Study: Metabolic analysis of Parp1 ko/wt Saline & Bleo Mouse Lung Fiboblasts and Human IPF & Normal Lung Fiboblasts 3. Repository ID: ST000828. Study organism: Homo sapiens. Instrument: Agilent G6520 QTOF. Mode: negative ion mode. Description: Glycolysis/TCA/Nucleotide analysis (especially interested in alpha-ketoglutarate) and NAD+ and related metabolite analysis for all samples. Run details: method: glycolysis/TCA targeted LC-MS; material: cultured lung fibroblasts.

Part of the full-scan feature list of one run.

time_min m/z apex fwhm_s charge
9.55 960.993 5.7e2 12 -
9.56 308.031 8.1e2 27 -
9.58 188.096 7.1e2 16 -
9.60 131.084 7.6e2 11 -
9.61 227.200 1.5e3 82 -
9.61 269.245 9.3e2 8 -
9.61 271.080 8.0e2 12 -
9.61 200.053 5.8e2 10 -
9.63 813.549 8.1e2 20 -
9.63 469.945 6.7e2 8 -
9.65 241.118 1.0e3 21 -
9.68 330.114 6.8e2 8 -
9.70 357.127 7.1e2 10 -
9.70 245.092 6.7e2 5 -
9.71 187.103 1.4e3 19 -
9.71 116.071 9.8e2 32 -
9.71 134.056 6.2e2 20 -
9.73 188.091 9.3e2 9 -
9.73 167.039 7.1e2 15 -
9.73 179.053 6.0e2 9 -
9.75 174.087 1.3e3 17 -
9.76 269.245 8.7e2 23 -
9.76 883.996 6.4e2 15 -
9.76 176.985 6.1e2 11 -
9.83 187.104 9.0e2 20 -
9.85 171.137 1.6e3 51 -
9.86 121.032 1.3e3 26 -
9.86 129.087 1.1e3 13 -
9.86 208.070 1.0e3 47 -
9.86 982.291 6.3e2 15 -
9.90 302.074 9.2e2 29 -
9.91 909.050 5.7e2 15 -
9.93 245.092 9.2e2 8 -
9.93 259.091 5.9e2 19 -
9.96 115.075 1.4e3 58 -
9.96 131.081 1.3e3 39 -
9.96 269.248 6.5e2 13 -
9.96 387.033 5.6e2 16 -
9.98 174.087 1.6e3 21 -
9.98 220.996 7.6e2 12 -
10.00 922.479 6.5e2 29 -
10.01 84.045 6.2e2 50 -
10.06 248.039 6.4e2 7 -
10.06 142.021 6.4e2 19 -
10.06 693.978 5.6e2 12 -
10.08 223.020 1.0e3 35 -
10.08 969.006 6.9e2 16 -
10.08 960.989 6.2e2 9 -
10.08 828.983 6.0e2 21 -
10.08 340.991 5.7e2 17 -
10.10 241.216 1.5e3 77 -
10.10 305.019 1.2e3 14 -
10.10 174.990 7.4e2 20 -
10.10 1046.005 7.0e2 37 -
10.10 603.954 6.7e2 16 -
10.10 347.010 6.4e2 18 -
10.11 371.070 8.0e2 36 -
10.11 124.996 7.4e2 9 -
10.11 725.523 6.6e2 11 -
10.13 127.152 1.1e3 27 -
10.13 101.071 6.2e2 9 -
10.15 319.024 1.4e3 33 -
10.15 187.102 7.3e2 10 -
10.18 167.043 7.1e2 21 -
10.20 146.171 9.1e2 8 -
10.21 217.118 1.5e3 54 -
10.21 204.066 7.5e2 6 -
10.23 984.009 1.2e3 5 -
10.25 357.131 1.1e3 40 -
10.26 146.174 8.9e2 41 -
10.26 269.247 6.3e2 8 -
10.28 171.101 7.5e2 34 -
10.30 365.134 9.4e2 45 -
10.31 129.088 9.6e2 26 -
10.31 204.022 6.0e2 15 -
10.33 217.120 1.3e3 7 -
10.33 127.153 9.3e2 11 -
10.33 311.168 7.4e2 37 -
10.33 174.993 7.1e2 18 -
10.35 223.022 8.1e2 27 -
10.35 279.232 5.6e2 15 -
10.36 220.994 1.0e3 16 -
10.38 581.960 1.0e3 9 -
10.41 267.071 7.6e2 10 -
10.43 1080.007 5.8e2 43 -
10.46 158.081 5.7e2 24 -
10.50 264.109 5.7e2 12 -
10.51 426.157 5.8e2 37 -
10.53 252.088 1.4e3 20 -
10.56 285.098 1.2e3 9 -
10.58 264.105 9.2e2 19 -
10.58 329.091 6.9e2 11 -
10.58 210.929 5.9e2 10 -
10.60 227.103 9.4e2 11 -
10.60 180.066 8.7e2 22 -
10.61 94.925 5.7e2 23 -
10.61 709.941 5.6e2 45 -
10.65 388.127 6.3e2 9 -
10.65 197.805 6.2e2 20 -
10.65 187.099 5.6e2 11 -
10.66 339.032 1.2e3 21 -
10.66 267.072 9.9e2 4 -
10.66 281.250 8.4e2 23 -
10.66 327.015 7.2e2 21 -
10.66 276.050 7.1e2 20 -
10.66 264.109 7.0e2 12 -
10.66 413.111 6.9e2 6 -
10.66 161.994 6.9e2 13 -
10.68 364.130 8.0e2 17 -
10.68 195.033 7.9e2 14 -
10.68 92.928 6.7e2 42 -
10.68 104.035 6.1e2 13 -
10.70 271.157 6.8e2 6 -
10.71 174.991 7.5e2 20 -
10.71 470.256 5.8e2 38 -
10.73 154.945 5.8e2 32 -
10.73 422.103 5.6e2 5 -
10.75 345.089 1.3e3 24 -
10.75 316.058 7.4e2 7 -
10.76 1005.969 1.6e3 57 -
10.76 274.051 1.4e3 30 -
10.76 227.202 9.3e2 14 -
10.76 285.099 8.1e2 9 -
10.76 192.959 7.4e2 24 -
10.76 317.097 6.7e2 20 -
10.78 983.998 1.4e3 72 -
10.78 856.979 1.2e3 55 -
10.78 935.965 1.2e3 4 -
10.78 217.114 9.9e2 16 -
10.78 1007.993 8.6e2 32 -
10.78 258.917 8.4e2 14 -
10.78 357.930 7.1e2 37 -
10.78 1034.988 6.0e2 55 -
10.78 1046.003 6.0e2 39 -
10.80 258.921 9.4e2 13 -
10.80 143.104 7.4e2 8 -
10.80 458.256 7.2e2 9 -
10.80 470.249 6.5e2 10 -
10.80 283.069 6.2e2 5 -
10.80 158.083 6.1e2 13 -
10.80 999.022 5.9e2 11 -
10.81 129.094 5.9e2 8 -
10.83 304.098 9.2e2 12 -
10.83 701.188 8.9e2 32 -
10.83 498.952 6.5e2 11 -
10.83 271.158 6.0e2 15 -
10.85 323.097 1.0e3 10 -
10.85 210.932 8.6e2 14 -
10.85 173.089 7.4e2 21 -
10.85 331.109 6.7e2 6 -
10.85 292.892 6.5e2 13 -
10.85 232.927 6.2e2 11 -
10.86 755.983 1.6e3 57 -
10.86 226.967 1.4e3 9 -
10.86 415.073 9.1e2 10 -
10.88 304.946 1.3e3 9 -
10.88 364.914 1.3e3 9 -
10.88 225.085 8.4e2 11 -
10.88 171.099 5.8e2 9 -
10.88 269.979 5.7e2 15 -
10.90 305.019 6.9e2 5 -
10.90 728.991 6.7e2 14 -
10.90 693.970 6.3e2 40 -
10.90 521.153 6.2e2 11 -
10.90 129.087 5.8e2 15 -
10.91 212.020 1.0e3 25 -
10.91 262.056 7.0e2 9 -
10.93 376.965 8.4e2 11 -
10.93 156.065 7.1e2 15 -
10.93 132.046 6.7e2 13 -
10.93 94.924 5.9e2 8 -
10.95 130.050 1.2e3 17 -
10.95 277.068 1.1e3 15 -
10.95 535.169 8.0e2 15 -
10.95 124.007 7.3e2 15 -
10.95 884.005 6.1e2 103 -
10.96 415.068 7.6e2 5 -
10.96 345.086 6.2e2 18 -
10.96 325.018 6.1e2 13 -
10.98 171.027 1.6e3 21 -
10.98 203.019 1.2e3 13 -
10.98 1007.998 7.8e2 9 -
11.00 192.036 1.0e3 12 -
11.00 419.084 8.4e2 19 -
11.00 164.038 8.3e2 12 -
11.00 158.080 6.1e2 41 -
11.01 212.023 1.2e3 14 -
11.03 910.028 1.6e3 17 -
11.03 176.041 8.0e2 12 -
11.05 288.985 1.6e3 10 -
11.05 399.187 9.7e2 16 -
11.05 142.050 6.4e2 14 -
11.05 1007.980 6.1e2 9 -
11.06 263.052 8.8e2 8 -
11.06 284.269 8.7e2 14 -
11.06 203.024 7.7e2 13 -
11.08 137.035 1.6e3 33 -
11.08 252.089 7.3e2 8 -
11.08 192.996 5.7e2 10 -
11.10 292.137 8.2e2 11 -
11.11 160.060 1.4e3 14 -
11.11 126.019 1.1e3 14 -
11.13 176.044 9.6e2 18 -
11.13 252.084 8.8e2 14 -
11.15 174.017 5.6e2 9 -
11.16 144.031 1.2e3 12 -
11.18 227.201 1.0e3 81 -
11.18 452.175 7.6e2 9 -
11.20 168.076 7.8e2 15 -
11.20 332.059 7.7e2 10 -
11.21 88.040 1.6e3 16 -
11.21 208.067 6.2e2 14 -
11.21 116.035 6.1e2 19 -
11.23 321.081 9.5e2 18 -
11.23 203.020 8.7e2 7 -
11.23 323.079 7.5e2 14 -
11.25 212.020 1.1e3 9 -
11.25 445.200 8.9e2 11 -
11.25 223.020 6.8e2 12 -
11.26 115.076 9.4e2 9 -
11.26 116.071 8.4e2 22 -
11.28 276.061 9.7e2 20 -
11.30 216.087 1.0e3 21 -
11.30 496.264 6.7e2 16 -
11.31 253.215 9.8e2 14 -
11.31 348.149 5.6e2 9 -
11.33 225.081 5.6e2 7 -
11.35 257.079 1.2e3 13 -
11.35 171.100 9.9e2 39 -
11.35 136.891 8.7e2 62 -
11.36 257.076 1.3e3 14 -
11.36 426.161 1.0e3 38 -
11.36 281.245 9.9e2 9 -
11.36 116.074 7.4e2 8 -
11.38 201.970 6.1e2 8 -
11.40 121.031 9.9e2 15 -
11.40 144.065 6.7e2 29 -
11.40 195.809 6.3e2 33 -
11.45 285.100 1.6e3 57 -
11.45 197.807 9.0e2 25 -
11.46 299.003 1.0e3 24 -
11.46 150.015 7.2e2 15 -
11.46 199.170 6.0e2 28 -
11.48 187.991 1.4e3 21 -
11.48 301.996 6.5e2 6 -
11.50 172.957 1.1e3 32 -
11.50 210.037 1.1e3 17 -
11.50 256.079 6.8e2 8 -
11.50 269.246 6.6e2 15 -
11.51 173.057 1.2e3 20 -
11.53 193.052 1.1e3 7 -
11.55 176.047 1.4e3 18 -
11.56 274.053 7.2e2 9 -
11.58 285.098 9.5e2 8 -
11.58 978.981 7.2e2 49 -
11.60 185.022 8.3e2 13 -
11.60 195.811 8.1e2 17 -
11.60 192.959 6.1e2 20 -
11.63 116.071 9.7e2 56 -
11.63 345.087 5.7e2 12 -
11.65 208.069 6.2e2 25 -
11.65 204.002 5.9e2 5 -
11.65 286.908 5.7e2 10 -
11.66 223.019 1.0e3 13 -
11.68 174.990 7.5e2 26 -
11.70 171.137 1.3e3 80 -
11.70 129.047 1.1e3 19 -
11.70 253.218 7.3e2 15 -
11.71 984.009 1.2e3 30 -
11.71 856.980 8.3e2 49 -
11.71 387.026 6.4e2 10 -
11.73 261.056 1.5e3 24 -
11.73 208.934 1.2e3 22 -
11.73 193.048 1.1e3 23 -
11.73 232.925 1.1e3 31 -
11.73 286.913 7.7e2 11 -
11.73 274.047 7.2e2 23 -
11.75 235.177 7.0e2 12 -
11.76 197.809 8.1e2 6 -
11.76 248.041 7.6e2 17 -
11.76 121.035 7.3e2 15 -
11.78 146.980 6.4e2 7 -
11.80 208.028 1.2e3 13 -
11.80 203.021 1.1e3 28 -
11.80 150.887 7.2e2 16 -
11.81 150.884 8.6e2 12 -
11.81 266.803 7.0e2 20 -
11.85 211.000 1.6e3 14 -
11.86 268.799 9.3e2 17 -
11.86 152.883 7.3e2 33 -
11.88 196.072 7.7e2 14 -
11.90 121.030 8.8e2 7 -
11.91 253.214 7.0e2 10 -
11.93 193.053 9.8e2 51 -
11.93 581.957 9.5e2 49 -
11.93 280.973 8.5e2 7 -
11.95 281.246 9.4e2 29 -
11.95 129.090 6.7e2 8 -
11.96 146.985 5.9e2 9 -
12.00 176.044 1.1e3 60 -
12.00 1007.999 8.6e2 72 -
12.00 150.885 7.4e2 18 -
12.00 134.893 7.1e2 8 -
12.00 270.796 6.4e2 26 -
12.01 338.932 6.1e2 8 -
12.05 256.851 1.2e3 19 -
12.06 283.066 6.9e2 8 -
12.08 280.976 1.6e3 9 -
12.08 258.849 8.4e2 23 -
12.08 268.801 7.0e2 14 -
12.08 693.968 6.7e2 30 -
12.10 121.030 9.9e2 60 -
12.10 171.027 9.6e2 44 -
12.10 274.877 8.4e2 10 -
12.10 131.079 7.7e2 6 -
12.10 306.028 6.3e2 15 -
12.10 158.082 5.7e2 11 -
12.11 198.970 1.1e3 12 -
12.11 225.097 1.0e3 27 -
12.11 279.229 5.6e2 19 -
12.13 235.179 7.4e2 73 -
12.13 314.813 5.7e2 16 -
12.16 402.971 7.8e2 6 -
12.16 121.033 7.1e2 9 -
12.18 238.966 5.8e2 13 -
12.20 983.997 1.1e3 24 -
12.20 258.982 8.3e2 11 -
12.20 728.993 7.2e2 51 -
12.20 227.068 6.6e2 23 -
12.20 364.895 5.9e2 15 -
12.21 263.013 1.4e3 14 -
12.21 364.977 1.1e3 16 -
12.21 337.234 6.0e2 33 -
12.23 115.075 1.2e3 83 -
12.23 362.899 9.0e2 20 -
12.23 299.006 7.9e2 7 -
12.26 143.106 1.3e3 99 -
12.28 198.972 1.2e3 26 -
12.28 296.930 1.1e3 10 -
12.28 340.930 8.3e2 17 -
12.28 208.072 7.2e2 16 -
12.28 306.937 6.1e2 9 -
12.30 227.199 7.9e2 6 -
12.30 146.983 6.1e2 23 -
12.31 420.934 5.7e2 15 -
12.33 427.014 1.3e3 15 -
12.33 402.974 1.2e3 46 -
12.33 526.982 9.2e2 53 -
12.33 296.925 8.7e2 38 -
12.33 233.058 6.9e2 20 -
12.33 224.934 5.7e2 16 -
12.35 224.023 6.9e2 12 -
12.36 165.039 1.5e3 39 -
12.36 261.061 1.1e3 32 -
12.36 282.974 8.0e2 26 -
12.36 256.931 6.3e2 20 -
12.38 286.908 8.1e2 17 -
12.38 364.892 8.0e2 21 -
12.38 388.027 7.8e2 23 -
12.38 574.990 6.1e2 13 -
12.40 249.033 1.1e3 12 -
12.40 484.977 6.8e2 18 -
12.41 306.026 1.0e3 56 -
12.41 258.844 9.7e2 14 -
12.41 306.940 7.7e2 10 -
12.41 272.882 6.8e2 19 -
12.43 1042.039 1.2e3 97 -
12.43 550.947 8.6e2 22 -
12.43 978.973 6.1e2 20 -
12.43 238.964 5.8e2 15 -
12.45 280.895 1.2e3 47 -
12.45 231.063 1.1e3 26 -
12.45 238.886 7.7e2 14 -
12.45 509.017 6.6e2 20 -
12.45 199.166 5.9e2 19 -
12.46 492.986 1.3e3 51 -
12.46 245.042 1.2e3 11 -
12.46 444.900 7.5e2 27 -
12.46 262.928 6.6e2 19 -
12.46 480.180 5.9e2 19 -
12.48 284.267 1.5e3 89 -
12.48 468.943 1.3e3 65 -
12.48 344.927 8.4e2 14 -
12.48 508.938 7.4e2 11 -
12.48 200.892 5.7e2 9 -
12.50 581.953 7.8e2 22 -
12.50 388.937 6.8e2 12 -
12.51 446.981 7.1e2 14 -
12.51 204.971 7.0e2 12 -
12.53 224.932 8.5e2 21 -
12.53 299.001 7.3e2 14 -
12.53 224.022 6.1e2 42 -
12.53 426.939 6.1e2 18 -
12.55 195.050 1.5e3 15 -
12.55 362.896 1.1e3 43 -
12.56 286.970 1.0e3 25 -
12.56 550.946 8.4e2 22 -
12.56 426.932 7.9e2 17 -
12.56 171.025 6.8e2 14 -
12.56 129.052 6.2e2 9 -
